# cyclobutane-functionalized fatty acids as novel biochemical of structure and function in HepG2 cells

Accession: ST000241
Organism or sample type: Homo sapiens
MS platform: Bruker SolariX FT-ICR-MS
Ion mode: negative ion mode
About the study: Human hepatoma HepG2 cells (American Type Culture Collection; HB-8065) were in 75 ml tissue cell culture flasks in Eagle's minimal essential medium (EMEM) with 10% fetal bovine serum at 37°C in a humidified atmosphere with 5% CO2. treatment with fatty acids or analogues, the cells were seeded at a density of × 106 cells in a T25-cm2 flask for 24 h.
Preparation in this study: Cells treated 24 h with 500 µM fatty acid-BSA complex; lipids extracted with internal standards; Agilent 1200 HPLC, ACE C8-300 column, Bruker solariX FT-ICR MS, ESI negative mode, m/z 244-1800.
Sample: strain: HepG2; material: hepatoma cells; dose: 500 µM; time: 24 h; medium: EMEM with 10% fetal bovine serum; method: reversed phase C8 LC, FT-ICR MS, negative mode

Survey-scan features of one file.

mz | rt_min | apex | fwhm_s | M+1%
826.087 | 2.99 | 1.9e5 | 45 | -
449.144 | 10.98 | 3.8e5 | 20 | -
449.144 | 11.58 | 5.2e5 | 12 | 26
448.168 | 12.73 | 2.2e5 | 13 | -
499.164 | 12.76 | 4.5e5 | 13 | 28
431.179 | 12.76 | 4.3e5 | 12 | 27
421.150 | 12.79 | 1.5e5 | 12 | -
671.068 | 14.28 | 1.4e5 | 29 | -
827.083 | 14.57 | 1.5e5 | 18 | -
831.573 | 15.09 | 1.5e5 | 8 | -
671.069 | 16.29 | 1.6e5 | 9 | -
776.526 | 16.30 | 2.4e5 | 13 | 57
829.558 | 16.30 | 1.9e5 | 20 | -
854.569 | 16.30 | 1.7e5 | 10 | 55
806.572 | 16.32 | 6.6e5 | 14 | 52
500.271 | 16.32 | 2.2e5 | 9 | -
325.182 | 16.33 | 2.1e5 | 12 | -
856.585 | 16.33 | 1.8e5 | 15 | -
802.540 | 16.35 | 2.1e5 | 18 | -
219.174 | 16.38 | 5.0e5 | 6 | 19
830.571 | 16.44 | 5.3e5 | 20 | 58
749.564 | 16.44 | 3.1e5 | 14 | 55
828.555 | 16.45 | 3.8e5 | 20 | -
299.199 | 16.45 | 3.1e5 | 16 | -
671.068 | 17.11 | 1.5e5 | 48 | -
856.585 | 17.15 | 1.4e5 | 52 | -
854.569 | 17.36 | 1.4e5 | 69 | -
832.588 | 17.47 | 1.5e5 | 31 | -
452.272 | 17.66 | 5.0e5 | 13 | 27
478.287 | 18.05 | 6.2e5 | 12 | 26
623.309 | 18.11 | 1.6e5 | 13 | -
829.558 | 18.14 | 1.4e5 | 4 | -
599.309 | 18.18 | 1.8e5 | 15 | 44
776.526 | 19.32 | 1.6e5 | 120 | -
505.306 | 19.33 | 1.7e5 | 10 | -
504.302 | 19.38 | 6.1e5 | 11 | -
541.325 | 19.39 | 1.8e5 | 20 | -
540.322 | 19.44 | 5.6e5 | 22 | -
480.303 | 19.45 | 8.5e5 | 10 | 21
856.585 | 19.63 | 1.5e5 | 117 | -
566.337 | 19.65 | 2.3e5 | 25 | -
808.578 | 19.78 | 1.9e5 | 27 | -
255.231 | 19.84 | 4.2e5 | 11 | 22
281.247 | 20.07 | 3.9e5 | 8 | 25
427.301 | 20.14 | 1.6e5 | 8 | -
790.541 | 20.16 | 2.3e5 | 60 | -
826.539 | 20.34 | 1.5e5 | 56 | -
806.572 | 20.44 | 1.2e6 | 182 | -
857.652 | 20.49 | 1.4e5 | 49 | -
855.572 | 20.53 | 1.7e5 | 92 | -
807.575 | 20.72 | 5.8e5 | 184 | -
832.588 | 20.84 | 1.9e5 | 38 | -
307.262 | 21.14 | 5.0e5 | 12 | 25
283.262 | 21.26 | 5.0e5 | 5 | -
283.262 | 21.32 | 6.7e5 | 4 | 20
829.558 | 21.41 | 5.1e5 | 91 | -
803.544 | 21.43 | 7.6e5 | 71 | 23
802.540 | 21.55 | 1.5e6 | 81 | -
828.555 | 21.56 | 1.1e6 | 87 | -
806.553 | 21.61 | 1.4e5 | 32 | -
592.351 | 21.62 | 1.5e5 | 15 | -
297.278 | 21.71 | 3.2e5 | 6 | -
830.551 | 21.73 | 1.4e5 | 12 | -
297.278 | 21.79 | 1.1e6 | 3 | 22
297.278 | 21.85 | 3.8e6 | 7 | -
671.068 | 21.89 | 1.4e5 | 75 | -
617.538 | 21.91 | 1.4e5 | 11 | -
595.542 | 21.95 | 3.7e5 | 12 | -
595.537 | 21.95 | 2.1e5 | 13 | -
298.281 | 21.97 | 1.7e6 | 4 | -
1054.806 | 21.98 | 3.1e5 | 11 | -
1058.838 | 21.98 | 2.9e5 | 13 | 63
1083.839 | 21.98 | 1.5e5 | 15 | -
297.278 | 22.00 | 8.9e6 | 11 | 20
595.556 | 22.00 | 7.3e6 | 9 | 47
1080.822 | 22.00 | 1.5e5 | 13 | 65
596.543 | 22.00 | 1.4e5 | 10 | -
198.528 | 22.01 | 4.1e5 | 10 | 46
1056.822 | 22.01 | 3.8e5 | 10 | 68
1082.836 | 22.03 | 1.8e5 | 16 | -
1055.810 | 22.04 | 2.6e5 | 12 | -
297.278 | 22.10 | 2.8e6 | 4 | 25
746.481 | 22.19 | 1.4e5 | 41 | -
855.572 | 22.22 | 1.6e5 | 22 | -
832.590 | 22.26 | 1.6e5 | 22 | -
720.522 | 22.26 | 1.5e5 | 36 | -
807.576 | 22.28 | 4.7e5 | 41 | -
824.524 | 22.29 | 1.4e5 | 66 | -
831.574 | 22.37 | 6.0e5 | 46 | -
772.495 | 22.38 | 2.3e5 | 46 | -
719.519 | 22.41 | 3.0e5 | 35 | -
832.574 | 22.46 | 1.9e5 | 37 | -
808.578 | 22.47 | 1.6e5 | 43 | -
745.533 | 22.49 | 2.2e5 | 43 | 46
775.578 | 22.52 | 2.9e5 | 39 | -
854.569 | 22.52 | 2.6e5 | 40 | -
804.537 | 22.56 | 2.5e5 | 41 | 56
830.570 | 22.58 | 1.1e6 | 45 | -
805.559 | 22.59 | 1.2e6 | 45 | -
855.572 | 22.64 | 1.4e5 | 13 | -
804.556 | 22.67 | 2.3e6 | 45 | -
806.556 | 22.67 | 2.5e5 | 46 | -
778.542 | 22.74 | 2.5e5 | 27 | -
817.482 | 23.07 | 3.1e5 | 8 | 53
819.498 | 23.16 | 2.3e5 | 6 | -
722.481 | 23.30 | 1.8e5 | 35 | -
749.499 | 23.30 | 1.7e5 | 31 | -
806.557 | 23.33 | 2.5e5 | 31 | -
830.570 | 23.37 | 9.8e5 | 75 | -
828.555 | 23.39 | 1.6e5 | 73 | 75
956.534 | 23.42 | 1.9e5 | 8 | 77
804.536 | 23.43 | 2.0e5 | 75 | 49
748.496 | 23.48 | 3.1e5 | 39 | -
775.514 | 23.49 | 2.3e5 | 46 | -
774.510 | 23.58 | 3.8e5 | 42 | -
807.576 | 23.64 | 3.0e5 | 36 | -
882.497 | 23.67 | 1.6e5 | 6 | -
881.494 | 23.69 | 1.8e5 | 12 | -
857.496 | 23.73 | 1.4e6 | 9 | 51
831.482 | 23.73 | 1.4e5 | 18 | -
804.576 | 23.74 | 1.9e5 | 71 | -
880.583 | 23.77 | 1.6e5 | 53 | 79
806.557 | 23.82 | 2.6e5 | 39 | 33
883.510 | 23.85 | 1.8e6 | 10 | 50
834.499 | 23.89 | 1.7e5 | 44 | -
806.478 | 23.91 | 2.4e5 | 13 | -
807.481 | 23.91 | 2.1e5 | 10 | -
779.545 | 23.91 | 1.6e5 | 69 | -
833.496 | 23.94 | 4.3e5 | 18 | -
832.492 | 23.95 | 4.1e5 | 11 | -
851.541 | 23.98 | 1.9e5 | 37 | -
769.484 | 24.01 | 3.1e5 | 6 | 41
760.475 | 24.04 | 3.4e5 | 12 | 64
933.523 | 24.10 | 4.8e5 | 8 | -
778.542 | 24.12 | 3.4e5 | 61 | -
733.534 | 24.12 | 2.0e5 | 50 | -
832.575 | 24.13 | 1.5e5 | 106 | -
934.526 | 24.15 | 2.7e5 | 7 | -
984.563 | 24.15 | 1.5e5 | 7 | -
745.486 | 24.16 | 1.9e5 | 12 | -
771.500 | 24.19 | 4.7e5 | 8 | 55
710.461 | 24.22 | 1.6e5 | 12 | -
782.479 | 24.24 | 5.4e5 | 11 | 39
850.538 | 24.27 | 3.4e5 | 45 | -
857.587 | 24.27 | 1.6e5 | 5 | -
773.516 | 24.31 | 2.7e5 | 8 | -
808.493 | 24.34 | 3.3e5 | 13 | 51
922.584 | 24.36 | 5.3e5 | 9 | 52
859.534 | 24.36 | 2.0e5 | 17 | -
554.470 | 24.36 | 2.0e5 | 9 | 57
827.083 | 24.36 | 1.4e5 | 46 | -
857.496 | 24.39 | 4.6e5 | 10 | -
732.466 | 24.39 | 3.8e5 | 19 | -
909.524 | 24.40 | 5.7e6 | 9 | 54
859.511 | 24.40 | 2.5e6 | 14 | 50
303.197 | 24.40 | 3.3e5 | 8 | 50
286.523 | 24.40 | 1.4e5 | 16 | 49
733.469 | 24.43 | 1.9e5 | 18 | -
736.476 | 24.45 | 1.3e6 | 13 | 48
885.525 | 24.52 | 1.0e7 | 9 | 52
295.196 | 24.52 | 6.2e5 | 8 | 50
758.480 | 24.52 | 3.3e5 | 17 | 62
760.540 | 24.52 | 2.7e5 | 7 | 60
1771.989 | 24.52 | 1.7e5 | 9 | 124
442.786 | 24.52 | 1.6e5 | 9 | 59
687.465 | 24.54 | 2.3e5 | 14 | -
953.508 | 24.54 | 1.4e5 | 8 | -
906.591 | 24.61 | 2.7e5 | 10 | 66
935.538 | 24.63 | 2.6e5 | 10 | -
686.462 | 24.64 | 4.0e5 | 13 | -
858.506 | 24.67 | 6.3e5 | 12 | -
785.498 | 24.70 | 2.6e5 | 11 | -
797.514 | 24.73 | 2.3e5 | 9 | -
712.477 | 24.75 | 6.8e5 | 13 | 38
744.546 | 24.75 | 1.9e5 | 12 | -
786.488 | 24.76 | 1.6e5 | 11 | -
873.526 | 24.78 | 6.2e5 | 9 | 52
563.332 | 24.78 | 2.0e5 | 12 | -
747.501 | 24.84 | 1.2e6 | 10 | 40
834.507 | 24.85 | 2.8e6 | 15 | 49
799.530 | 24.87 | 2.3e5 | 5 | -
278.188 | 24.87 | 1.6e5 | 14 | 57
773.516 | 24.87 | 1.5e5 | 16 | -
861.527 | 24.88 | 1.4e6 | 25 | 52
1012.593 | 24.90 | 2.3e5 | 15 | 67
919.484 | 24.90 | 2.2e5 | 13 | 76
750.491 | 24.90 | 1.8e5 | 15 | -
762.490 | 24.93 | 1.9e6 | 11 | 48
887.517 | 24.94 | 2.2e5 | 10 | -
788.504 | 24.97 | 2.3e6 | 12 | 50
914.546 | 24.97 | 1.5e5 | 9 | -
671.068 | 24.97 | 1.4e5 | 78 | -
911.540 | 24.99 | 2.8e6 | 9 | 50
921.501 | 24.99 | 2.1e5 | 11 | -
303.869 | 24.99 | 1.5e5 | 8 | 56
295.196 | 25.03 | 1.6e5 | 9 | 55
885.526 | 25.05 | 2.9e6 | 9 | 47
955.524 | 25.08 | 2.0e5 | 13 | -
758.480 | 25.09 | 2.5e5 | 22 | -
887.541 | 25.12 | 1.3e7 | 10 | 54
295.868 | 25.12 | 7.6e5 | 9 | 53
1776.016 | 25.12 | 2.0e5 | 7 | 123
443.794 | 25.12 | 1.7e5 | 11 | 58
784.494 | 25.13 | 4.3e5 | 31 | -
599.490 | 25.13 | 2.0e5 | 13 | -
582.500 | 25.15 | 1.8e6 | 11 | 39
1627.003 | 25.15 | 1.8e5 | 13 | -
925.554 | 25.15 | 1.5e5 | 13 | -
759.484 | 25.16 | 1.8e5 | 20 | -
1653.020 | 25.18 | 1.7e5 | 17 | 72
950.614 | 25.19 | 2.8e5 | 13 | 86
810.489 | 25.21 | 1.9e5 | 16 | -
810.509 | 25.24 | 2.4e6 | 16 | 48
246.178 | 25.24 | 5.2e5 | 7 | -
875.542 | 25.25 | 3.3e5 | 10 | 64
1477.954 | 25.27 | 2.8e5 | 9 | 77
884.605 | 25.27 | 2.2e5 | 127 | -
254.851 | 25.28 | 4.3e5 | 6 | -
901.556 | 25.28 | 1.7e5 | 15 | 68
1576.975 | 25.30 | 1.7e5 | 8 | -
1549.967 | 25.30 | 1.7e5 | 11 | 104
369.262 | 25.30 | 1.6e5 | 13 | 42
738.491 | 25.31 | 1.0e7 | 13 | 46
246.178 | 25.31 | 6.6e5 | 8 | 44
686.462 | 25.31 | 1.6e5 | 14 | 53
863.542 | 25.33 | 6.1e5 | 11 | 49
1503.965 | 25.33 | 5.2e5 | 10 | 109
1479.965 | 25.33 | 2.2e5 | 25 | -
832.490 | 25.33 | 1.8e5 | 18 | 56
254.851 | 25.34 | 6.6e5 | 4 | 50
760.496 | 25.36 | 1.3e6 | 23 | 51
764.505 | 25.37 | 1.4e7 | 11 | 47
1529.985 | 25.37 | 5.5e5 | 9 | 92
1453.958 | 25.37 | 2.3e5 | 14 | -
584.516 | 25.37 | 2.0e5 | 13 | -
382.270 | 25.37 | 2.0e5 | 13 | 48
254.851 | 25.39 | 7.9e5 | 7 | 42
581.516 | 25.39 | 1.8e5 | 8 | -
860.521 | 25.39 | 1.4e5 | 14 | -
746.496 | 25.40 | 1.7e5 | 11 | -
1468.029 | 25.40 | 1.6e5 | 7 | -
1454.959 | 25.42 | 1.5e5 | 8 | -
724.314 | 25.45 | 3.8e5 | 8 | 41
853.557 | 25.45 | 2.9e5 | 66 | -
1066.636 | 25.46 | 7.8e5 | 8 | 59
773.515 | 25.46 | 2.1e5 | 10 | -
611.478 | 25.46 | 1.6e5 | 14 | -
798.510 | 25.48 | 2.2e5 | 29 | -
1040.622 | 25.49 | 6.3e5 | 6 | 45
637.493 | 25.49 | 2.1e5 | 12 | -
947.514 | 25.51 | 5.4e5 | 10 | 56
852.554 | 25.51 | 4.9e5 | 87 | -
939.569 | 25.52 | 1.6e5 | 11 | -
688.478 | 25.54 | 2.8e6 | 13 | 36
827.543 | 25.54 | 5.8e5 | 84 | -
229.505 | 25.54 | 1.4e5 | 12 | 49
787.514 | 25.55 | 6.5e5 | 21 | 23
717.502 | 25.55 | 2.0e5 | 17 | -
889.557 | 25.57 | 2.4e6 | 11 | 50
836.523 | 25.57 | 1.1e6 | 18 | 55
238.512 | 25.58 | 2.0e5 | 7 | -
1480.971 | 25.58 | 1.8e5 | 21 | -
1605.010 | 25.58 | 1.4e5 | 9 | -
1429.955 | 25.60 | 2.1e5 | 11 | 106
889.581 | 25.60 | 1.8e5 | 13 | -
889.533 | 25.60 | 1.8e5 | 11 | 60
714.492 | 25.61 | 9.1e6 | 14 | 42
786.510 | 25.61 | 1.3e6 | 21 | -
1277.759 | 25.61 | 2.3e5 | 9 | 92
238.178 | 25.63 | 5.6e5 | 10 | 39
726.492 | 25.64 | 3.1e5 | 13 | 49
752.506 | 25.67 | 6.8e5 | 19 | -
1024.628 | 25.67 | 3.1e5 | 8 | -
1251.746 | 25.67 | 2.2e5 | 9 | 71
1629.020 | 25.69 | 2.5e5 | 10 | 118
1455.974 | 25.69 | 2.2e5 | 16 | 133
1555.995 | 25.69 | 1.6e5 | 9 | -
981.539 | 25.69 | 1.6e5 | 11 | 61
1529.989 | 25.69 | 1.6e5 | 10 | 78
271.524 | 25.69 | 1.4e5 | 11 | 53
1527.988 | 25.69 | 1.4e5 | 8 | -
913.555 | 25.70 | 1.0e7 | 10 | 54
814.518 | 25.70 | 2.4e6 | 11 | 51
304.541 | 25.70 | 6.0e5 | 10 | 53
246.850 | 25.70 | 5.3e5 | 27 | 42
1655.034 | 25.70 | 3.4e5 | 9 | 73
456.803 | 25.70 | 1.5e5 | 9 | 51
740.544 | 25.70 | 1.4e5 | 22 | -
753.510 | 25.72 | 4.1e5 | 19 | -
827.083 | 25.72 | 1.8e5 | 47 | -
370.270 | 25.72 | 1.5e5 | 16 | -
740.507 | 25.73 | 8.6e6 | 38 | 46
812.524 | 25.75 | 2.1e6 | 49 | -
661.492 | 25.75 | 1.6e5 | 9 | -
882.599 | 25.76 | 9.8e5 | 171 | -
741.484 | 25.76 | 1.5e5 | 35 | -
826.539 | 25.78 | 1.2e6 | 84 | -
723.500 | 25.78 | 1.7e5 | 15 | -
1054.637 | 25.79 | 3.0e5 | 5 | 58
813.528 | 25.81 | 1.2e6 | 44 | -
883.602 | 25.81 | 5.3e5 | 144 | -
722.497 | 25.82 | 3.6e5 | 12 | -
778.520 | 25.82 | 1.9e5 | 18 | -
812.545 | 25.82 | 1.7e5 | 31 | -
890.560 | 25.85 | 8.4e5 | 10 | -
663.508 | 25.85 | 4.1e5 | 15 | -
1003.597 | 25.85 | 2.2e5 | 10 | 95
747.549 | 25.87 | 2.9e6 | 126 | -
801.528 | 25.88 | 2.8e5 | 92 | -
776.512 | 25.88 | 2.1e5 | 11 | -
610.531 | 25.90 | 4.2e5 | 11 | 43
673.468 | 25.90 | 1.4e5 | 22 | -
637.493 | 25.91 | 4.4e5 | 14 | 46
748.512 | 25.91 | 3.9e5 | 11 | 50
748.552 | 25.93 | 1.3e6 | 122 | -
978.644 | 25.93 | 7.3e5 | 9 | 49
828.544 | 25.94 | 2.0e5 | 50 | -
838.539 | 25.96 | 4.5e5 | 20 | 61
747.532 | 25.96 | 2.4e5 | 112 | -
941.586 | 25.97 | 1.6e5 | 12 | 87
800.525 | 26.00 | 5.8e5 | 98 | -
1004.657 | 26.00 | 2.4e5 | 13 | 60
249.198 | 26.02 | 1.8e5 | 112 | -
664.511 | 26.02 | 1.6e5 | 19 | -
702.493 | 26.05 | 3.2e5 | 11 | 45
816.600 | 26.05 | 1.7e5 | 8 | -
255.523 | 26.06 | 5.2e5 | 8 | -
639.508 | 26.08 | 5.2e5 | 14 | 42
1068.652 | 26.08 | 5.1e5 | 6 | 61
246.850 | 26.08 | 4.4e5 | 18 | -
790.490 | 26.08 | 2.7e5 | 13 | -
1583.004 | 26.08 | 1.7e5 | 15 | -
1532.000 | 26.09 | 3.6e5 | 8 | -
1493.031 | 26.09 | 1.5e5 | 24 | 83
790.520 | 26.11 | 8.8e6 | 13 | 47
752.344 | 26.11 | 6.6e5 | 8 | 38
263.524 | 26.12 | 4.8e5 | 11 | 45
814.531 | 26.12 | 3.4e5 | 15 | -
1582.002 | 26.12 | 2.2e5 | 8 | -
858.504 | 26.12 | 2.1e5 | 18 | 49
828.544 | 26.12 | 1.6e5 | 13 | -
812.504 | 26.12 | 1.6e5 | 13 | -
808.491 | 26.12 | 1.5e5 | 42 | -
1522.013 | 26.12 | 1.5e5 | 14 | -
728.508 | 26.14 | 7.8e5 | 14 | 43
255.523 | 26.14 | 7.7e5 | 4 | -
1558.008 | 26.14 | 5.3e5 | 12 | 85
962.650 | 26.14 | 1.8e5 | 9 | 70
1524.028 | 26.14 | 1.4e5 | 11 | -
609.547 | 26.15 | 2.7e5 | 12 | -
1533.004 | 26.17 | 3.5e5 | 12 | -
749.555 | 26.18 | 3.5e5 | 74 | -
713.497 | 26.20 | 1.8e5 | 13 | -
1554.001 | 26.20 | 1.6e5 | 23 | -
807.576 | 26.20 | 1.4e5 | 21 | -
255.523 | 26.26 | 1.2e6 | 5 | 39
1018.672 | 26.26 | 2.1e5 | 9 | 56
255.523 | 26.29 | 1.4e6 | 8 | -
1495.995 | 26.29 | 2.3e5 | 24 | 110
794.542 | 26.29 | 2.2e5 | 10 | -
766.590 | 26.29 | 1.5e5 | 18 | -
766.450 | 26.29 | 1.4e5 | 21 | -
1581.010 | 26.30 | 1.8e5 | 10 | -
766.521 | 26.32 | 2.4e7 | 20 | 46
383.278 | 26.32 | 3.4e5 | 21 | 41
689.522 | 26.32 | 3.3e5 | 15 | 48
383.265 | 26.32 | 2.0e5 | 19 | 52
829.514 | 26.32 | 1.5e5 | 22 | 63
834.505 | 26.33 | 4.5e5 | 22 | 57
1482.987 | 26.33 | 2.4e5 | 16 | -
699.482 | 26.33 | 1.8e5 | 17 | 45
1279.777 | 26.33 | 1.7e5 | 8 | -
153.316 | 26.33 | 1.6e5 | 22 | -
1534.016 | 26.35 | 1.5e6 | 11 | 101
255.523 | 26.35 | 1.4e6 | 8 | 42
1507.997 | 26.35 | 6.0e5 | 22 | 87
767.497 | 26.35 | 3.6e5 | 20 | 26
1469.042 | 26.35 | 3.4e5 | 18 | 105
1524.026 | 26.35 | 1.6e5 | 7 | -
1498.006 | 26.36 | 2.5e5 | 21 | -
1413.032 | 26.36 | 1.6e5 | 9 | -
714.493 | 26.38 | 1.4e6 | 17 | 43
693.543 | 26.38 | 1.4e5 | 17 | -
1481.982 | 26.39 | 2.9e5 | 12 | -
1523.019 | 26.39 | 1.8e5 | 28 | -
776.510 | 26.39 | 1.6e5 | 30 | -
816.535 | 26.41 | 4.9e5 | 13 | 50
246.850 | 26.41 | 4.6e5 | 10 | -
691.537 | 26.42 | 1.1e6 | 17 | 47
1457.987 | 26.42 | 1.8e5 | 13 | -
780.536 | 26.42 | 1.5e5 | 11 | -
740.542 | 26.44 | 1.4e5 | 23 | -
1388.017 | 26.45 | 1.5e5 | 11 | -
808.491 | 26.45 | 1.5e5 | 13 | -
1525.039 | 26.47 | 1.5e5 | 6 | -
774.510 | 26.50 | 1.5e6 | 113 | -
1194.729 | 26.50 | 5.6e5 | 8 | 53
665.523 | 26.51 | 1.2e6 | 12 | 44
1483.997 | 26.51 | 4.0e5 | 22 | 93
641.524 | 26.51 | 2.0e5 | 16 | -
